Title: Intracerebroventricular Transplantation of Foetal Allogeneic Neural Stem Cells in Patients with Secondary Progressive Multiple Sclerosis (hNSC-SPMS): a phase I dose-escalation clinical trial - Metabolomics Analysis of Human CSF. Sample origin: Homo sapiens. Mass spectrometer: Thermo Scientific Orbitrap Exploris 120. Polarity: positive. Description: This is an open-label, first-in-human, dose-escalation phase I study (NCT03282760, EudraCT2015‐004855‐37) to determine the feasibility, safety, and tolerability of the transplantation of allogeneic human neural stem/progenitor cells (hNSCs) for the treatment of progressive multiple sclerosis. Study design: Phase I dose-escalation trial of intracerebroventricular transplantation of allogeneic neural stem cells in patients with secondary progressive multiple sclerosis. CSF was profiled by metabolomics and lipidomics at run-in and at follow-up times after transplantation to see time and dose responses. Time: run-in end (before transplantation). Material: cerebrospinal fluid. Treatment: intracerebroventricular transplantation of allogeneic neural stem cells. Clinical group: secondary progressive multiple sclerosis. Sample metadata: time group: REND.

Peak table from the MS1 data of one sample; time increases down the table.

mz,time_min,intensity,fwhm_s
377.0232,2.12,1.4e5,1
759.6383,2.12,1.3e5,10
820.6228,2.12,1.0e5,8
440.8692,2.12,1.0e5,2
201.9909,2.12,9.8e4,1
266.0869,2.12,9.8e4,1
209.9461,2.12,9.5e4,1
842.6037,2.12,9.3e4,2
498.9015,2.12,9.1e4,1
200.0004,2.12,7.7e4,1
814.5719,2.12,7.2e4,1
720.5902,2.12,5.8e4,6
79.0291,2.12,5.3e4,4
772.5856,2.13,4.2e5,12
746.6070,2.13,2.0e5,13
286.3105,2.13,1.9e5,2
771.6101,2.13,9.1e4,9
822.6370,2.13,7.5e4,3
813.0546,2.13,6.4e4,4
90.0551,2.13,6.2e4,10
109.0650,2.13,3.4e5,1
151.1118,2.13,3.0e5,1
447.3107,2.13,2.1e5,1
151.1230,2.13,1.4e5,2
214.0896,2.13,1.3e5,1
175.0900,2.13,4.8e4,2
313.2374,2.14,6.9e5,1
375.2119,2.14,2.8e5,1
241.0743,2.14,2.6e5,1
385.1673,2.14,1.6e5,1
269.1385,2.14,5.0e4,7
427.2207,2.14,4.8e4,5
341.1960,2.14,3.1e5,1
209.1536,2.14,2.0e5,1
709.1487,2.14,8.5e4,4
111.5218,2.14,8.1e4,1
404.3006,2.14,5.2e4,2
169.1223,2.14,4.8e4,5
299.1040,2.15,8.1e5,1
415.2116,2.15,6.0e5,1
124.0871,2.15,5.9e5,1
304.2999,2.15,5.3e5,2
192.1383,2.15,2.4e5,1
258.2792,2.15,2.2e5,2
357.3014,2.15,1.6e5,4
87.0918,2.15,1.5e5,1
397.3328,2.15,1.4e5,3
197.1536,2.15,1.0e5,2
74.0600,2.15,6.1e4,1
384.3249,2.15,1.0e5,5
155.9935,2.15,4.8e4,11
428.7707,2.15,4.7e4,2
489.0713,2.16,5.9e5,2
431.0682,2.16,3.6e5,2
409.2560,2.16,2.9e5,2
299.1829,2.16,2.3e5,4
776.2328,2.16,2.3e5,8
97.5145,2.16,1.9e5,4
496.3402,2.16,1.3e5,2
449.0787,2.16,1.1e5,2
798.0935,2.16,1.1e5,11
795.0692,2.16,8.9e4,9
98.0137,2.16,8.7e4,3
181.1223,2.16,8.1e4,2
398.8424,2.16,7.2e4,6
407.8476,2.16,6.3e4,4
810.6551,2.16,5.5e4,5
784.1863,2.16,5.4e4,2
779.2308,2.16,5.3e4,8
822.5969,2.16,5.0e4,2
69.0446,2.16,4.9e4,2
165.1386,2.16,1.4e5,2
370.3092,2.16,9.9e4,3
405.3304,2.16,5.9e4,5
243.1956,2.16,5.6e4,5
283.0304,2.16,5.5e4,2
225.1485,2.16,5.4e5,1
311.1853,2.16,4.9e5,1
176.1070,2.16,3.7e5,1
704.1934,2.16,1.0e5,4
94.0452,2.16,5.2e4,2
111.1170,2.17,7.5e5,1
173.1648,2.17,7.4e5,1
327.0082,2.17,5.4e5,1
329.0052,2.17,5.1e5,1
795.5744,2.17,3.2e5,10
780.1916,2.17,9.9e4,4
77.9988,2.17,8.6e4,7
782.0615,2.17,7.8e4,3
359.0286,2.17,6.9e4,2
152.9949,2.17,6.3e4,8
819.5750,2.17,5.4e4,2
209.9460,2.17,5.2e4,1
163.9905,2.17,5.2e4,14
110.5219,2.17,5.8e5,8
109.0226,2.17,4.1e5,4
783.0689,2.17,1.9e5,9
785.0859,2.17,1.9e5,4
771.5762,2.17,1.5e5,4
808.0769,2.17,1.5e5,3
797.5906,2.17,1.4e5,9
407.3461,2.17,1.4e5,4
782.1891,2.17,1.3e5,4
111.5220,2.17,1.0e5,4
393.3302,2.17,9.4e4,5
785.1468,2.17,9.2e4,4
821.0848,2.17,8.8e4,7
810.0921,2.17,8.3e4,3
357.8031,2.17,7.8e4,6
787.1454,2.17,5.9e4,1
209.1536,2.18,4.2e5,1
484.1160,2.18,1.3e5,1
669.1562,2.18,7.2e4,5
194.1540,2.18,5.5e4,1
505.1812,2.19,6.8e5,1
276.0956,2.19,6.3e5,1
135.0805,2.19,5.9e5,1
165.0757,2.19,5.7e5,1
235.1304,2.19,2.8e5,1
515.1366,2.19,2.0e5,1
483.2492,2.19,1.6e5,1
614.8584,2.19,1.1e5,1
135.0792,2.19,1.0e5,1
239.2006,2.19,5.3e4,6
229.1411,2.19,5.1e4,8
370.8109,2.19,5.1e4,6
356.0689,2.19,7.9e5,1
867.3720,2.19,5.4e5,1
357.0669,2.19,5.0e5,1
494.2539,2.19,2.8e5,1
391.0916,2.19,2.4e5,1
211.1692,2.19,1.6e5,2
446.2536,2.19,1.5e5,1
473.2643,2.19,1.3e5,1
151.1118,2.19,1.3e5,1
445.0110,2.19,1.3e5,1
147.0652,2.19,1.2e5,1
554.2727,2.19,8.8e4,2
264.5877,2.19,8.3e4,1
265.0895,2.19,7.1e4,1
627.8662,2.19,7.0e4,1
87.0041,2.19,5.9e4,4
495.1521,2.19,5.8e4,1
295.1904,2.20,6.4e5,1
271.1880,2.20,5.4e5,1
243.5220,2.20,1.8e5,1
249.2062,2.20,1.4e5,1
223.0089,2.20,1.0e5,2
73.0465,2.20,6.8e4,2
285.2060,2.20,5.5e4,3
123.9645,2.20,5.0e5,8
80.0495,2.20,2.7e5,4
69.0447,2.20,9.9e4,1
100.1123,2.20,7.4e4,6
227.2005,2.20,6.9e4,2
172.1696,2.20,1.8e5,1
274.1087,2.20,1.4e5,1
171.1380,2.20,9.6e4,6
88.0758,2.20,8.5e4,4
185.1356,2.21,6.8e5,1
167.1251,2.21,3.4e5,1
423.1991,2.21,1.9e5,1
111.1170,2.21,9.1e4,2
406.7481,2.21,8.7e4,4
784.0770,2.21,5.6e4,11
770.5691,2.21,5.5e4,8
413.2876,2.21,2.7e5,1
304.8944,2.21,7.3e4,5
798.0932,2.21,7.2e4,8
195.9935,2.21,6.2e4,4
113.0711,2.22,4.6e5,1
124.0871,2.22,3.7e5,1
83.0605,2.22,3.4e5,1
298.3468,2.22,1.5e5,2
772.0781,2.22,9.1e4,10
433.2653,2.22,8.3e4,5
201.1849,2.22,6.7e4,3
172.9563,2.22,4.7e4,5
188.0921,2.22,7.6e5,1
114.0735,2.22,6.2e5,1
167.0554,2.22,2.3e5,1
149.0448,2.22,1.7e5,1
190.0714,2.22,1.0e5,1
189.0917,2.22,7.3e4,1
556.1730,2.22,6.8e4,7
419.7559,2.22,5.9e4,5
94.0451,2.22,5.9e4,4
397.8345,2.22,4.8e4,3
179.1066,2.23,1.9e5,1
305.1724,2.23,1.2e5,1
407.2497,2.23,5.3e4,5
323.1466,2.24,1.6e5,2
808.0770,2.24,1.1e5,12
333.0652,2.24,5.5e4,1
99.0139,2.24,1.8e5,2
369.2612,2.24,1.5e5,1
329.2687,2.24,1.3e5,1
256.2272,2.24,5.5e4,1
503.0869,2.24,4.9e4,2
411.2719,2.24,4.7e4,2
212.2009,2.25,3.3e5,1
90.0084,2.25,9.4e4,1
820.5834,2.25,9.0e4,13
451.2094,2.25,6.9e4,1
822.0926,2.25,5.8e4,8
771.0706,2.25,5.1e4,5
420.7637,2.25,2.5e5,6
505.0871,2.25,1.3e5,4
393.3089,2.25,6.8e4,2
795.0689,2.25,6.7e4,4
113.0711,2.25,3.5e5,1
281.1384,2.25,2.1e5,1
83.0604,2.25,2.0e5,1
797.0848,2.25,9.6e4,11
124.0871,2.26,2.4e5,1
235.1329,2.26,1.9e5,1
194.1175,2.26,1.8e5,1
257.1148,2.26,1.7e5,1
371.3268,2.26,1.3e5,2
141.9587,2.26,8.0e5,2
780.5519,2.26,6.6e5,1
299.0793,2.26,4.6e5,1
790.5726,2.26,2.5e5,1
159.9692,2.26,2.5e5,1
816.5884,2.26,2.3e5,1
180.9898,2.26,1.3e5,2
369.0123,2.26,1.3e5,1
835.6674,2.26,1.1e5,2
756.5521,2.26,8.1e4,1
264.0902,2.26,7.8e4,2
410.0155,2.26,6.4e4,1
753.5886,2.26,6.1e4,2
819.6090,2.26,6.1e4,5
181.9882,2.26,5.4e4,1
139.9633,2.26,5.3e4,2
822.6361,2.26,5.1e4,5
207.0322,2.26,4.9e4,1
767.5760,2.26,4.8e4,1
224.0633,2.27,6.6e5,1
298.0817,2.27,6.5e5,1
299.0618,2.27,5.0e5,1
281.0511,2.27,2.3e5,1
794.5685,2.27,2.1e5,7
332.1196,2.27,1.9e5,1
322.0777,2.27,1.8e5,1
338.0738,2.27,1.6e5,2
339.0719,2.27,1.5e5,2
315.0931,2.27,1.4e5,1
856.5832,2.27,1.1e5,3
833.6514,2.27,1.0e5,2
300.0609,2.27,1.0e5,1
329.2299,2.27,1.0e5,1
764.5568,2.27,7.7e4,1
138.9954,2.27,7.2e4,2
800.5525,2.27,6.0e4,3
356.3524,2.27,6.0e4,2
842.6038,2.27,4.8e4,1
236.1104,2.27,4.4e5,1
367.2456,2.27,3.3e5,2
179.1542,2.27,1.9e5,1
796.5823,2.27,1.9e5,12
252.1199,2.27,1.5e5,1
327.2530,2.27,1.2e5,4
373.2561,2.27,8.7e4,2
307.1880,2.27,5.5e4,3
345.2636,2.27,5.3e4,3
103.9555,2.28,4.0e5,3
433.0474,2.28,8.5e4,1
111.5220,2.28,8.3e4,7
810.0929,2.28,7.7e4,11
415.0368,2.28,5.5e4,4
299.2581,2.28,2.3e5,1
99.0138,2.28,1.1e5,1
281.2475,2.28,1.1e5,1
277.1774,2.28,9.6e4,1
402.3578,2.28,6.7e4,4
90.0084,2.28,6.7e4,3
237.1849,2.28,5.5e4,2
285.2041,2.28,4.7e4,2
782.0618,2.29,4.8e4,12
391.0912,2.29,6.9e5,1
264.0354,2.29,5.1e5,1
850.5550,2.29,4.6e5,1
876.5707,2.29,3.0e5,1
195.1016,2.29,2.9e5,1
284.5486,2.29,2.2e5,1
900.5707,2.29,1.6e5,1
918.5425,2.29,9.4e4,1
848.5384,2.29,9.4e4,1
524.3714,2.29,8.2e4,5
770.6071,2.29,6.7e4,6
874.5551,2.29,6.5e4,4
546.3534,2.29,6.5e4,2
603.2991,2.29,5.0e4,1
944.5576,2.29,4.7e4,3
83.0605,2.29,6.2e5,1
558.1348,2.29,5.5e5,1
209.1536,2.29,4.5e5,1
523.0977,2.29,2.1e5,1
560.1315,2.29,1.8e5,1
199.1693,2.29,9.3e4,2
821.5892,2.29,7.5e4,12
299.0618,2.30,2.6e5,2
182.0092,2.30,1.9e5,1
281.0510,2.30,1.2e5,1
596.1376,2.30,1.0e5,2
647.1879,2.30,6.7e4,2
124.0871,2.30,6.4e5,1
644.1902,2.30,4.1e5,2
225.0429,2.30,1.4e5,2
248.0590,2.30,9.7e4,2
322.0778,2.30,8.4e4,2
373.0805,2.30,5.3e4,3
451.0928,2.30,4.7e4,1
315.0930,2.31,4.3e5,1
355.0700,2.31,2.5e5,2
509.0739,2.31,2.1e5,1
260.0182,2.31,1.3e5,1
503.0660,2.31,5.6e4,2
183.9883,2.31,4.9e4,2
291.1955,2.31,7.4e5,1
276.1595,2.31,5.7e5,1
931.2048,2.31,1.7e5,5
347.1830,2.31,1.5e5,1
473.0400,2.31,1.5e5,1
649.1456,2.31,1.0e5,3
99.0139,2.31,9.6e4,4
468.0846,2.31,6.4e4,1
361.5580,2.31,5.9e4,2
382.0714,2.31,5.6e4,3
693.1174,2.32,7.4e5,3
485.1128,2.32,3.0e5,1
645.1906,2.32,2.0e5,3
595.1372,2.32,1.7e5,3
451.0580,2.32,1.5e5,1
926.2492,2.32,1.4e5,5
87.0918,2.32,1.3e5,3
480.1574,2.32,8.2e4,1
653.1250,2.32,5.3e4,3
913.1981,2.32,5.2e4,10
790.2483,2.32,4.8e4,9
332.3313,2.33,4.0e5,4
357.0493,2.33,3.0e5,3
358.0483,2.33,5.0e4,2
359.0462,2.33,4.8e4,2
327.2143,2.33,1.2e5,4
103.9555,2.34,4.8e5,2
407.1830,2.34,2.1e5,1
251.1278,2.34,9.0e4,1
304.8943,2.34,5.9e4,5
111.5219,2.34,5.3e4,2
449.1640,2.34,2.0e5,1
381.2612,2.34,7.9e4,1
314.3418,2.34,4.5e5,5
912.1977,2.34,5.4e4,11
414.2276,2.35,5.9e5,1
397.2010,2.35,1.6e5,1
309.2061,2.35,1.6e5,1
442.2590,2.35,1.5e5,1
440.2433,2.35,8.5e4,1
197.1536,2.35,5.5e4,1
319.2244,2.35,4.9e4,8
80.0495,2.35,3.0e5,8
105.9537,2.36,2.7e5,6
382.3164,2.36,6.0e4,1
763.1814,2.36,5.1e4,4
209.1536,2.36,3.9e5,1
637.1092,2.36,3.7e5,1
387.2718,2.36,2.0e5,1
579.1057,2.36,1.1e5,2
821.0850,2.36,7.9e4,12
597.1167,2.36,7.8e4,1
393.2612,2.36,6.2e4,4
441.0668,2.36,5.0e4,1
267.1720,2.37,7.6e5,1
123.9645,2.37,5.3e5,8
289.1539,2.37,5.3e5,1
343.2456,2.37,2.8e5,1
211.1093,2.37,1.3e5,1
243.1356,2.37,9.5e4,1
330.1805,2.37,7.7e4,1
431.3156,2.37,6.6e4,1
727.1433,2.37,5.2e4,2
249.1850,2.37,4.1e5,1
299.2193,2.37,3.2e5,1
745.1545,2.37,8.8e4,2
762.1807,2.37,6.9e4,2
241.1774,2.38,2.2e5,1
145.9792,2.38,1.5e5,6
219.1955,2.38,5.7e4,1
85.0762,2.38,4.1e5,2
235.1693,2.38,3.1e5,1
355.2843,2.38,2.3e5,1
101.0711,2.38,6.9e4,2
577.1058,2.38,5.0e4,1
335.2194,2.38,4.8e4,3
593.1581,2.38,8.3e4,2
179.0927,2.38,5.6e4,3
113.0711,2.39,6.5e5,1
99.0555,2.39,4.9e5,2
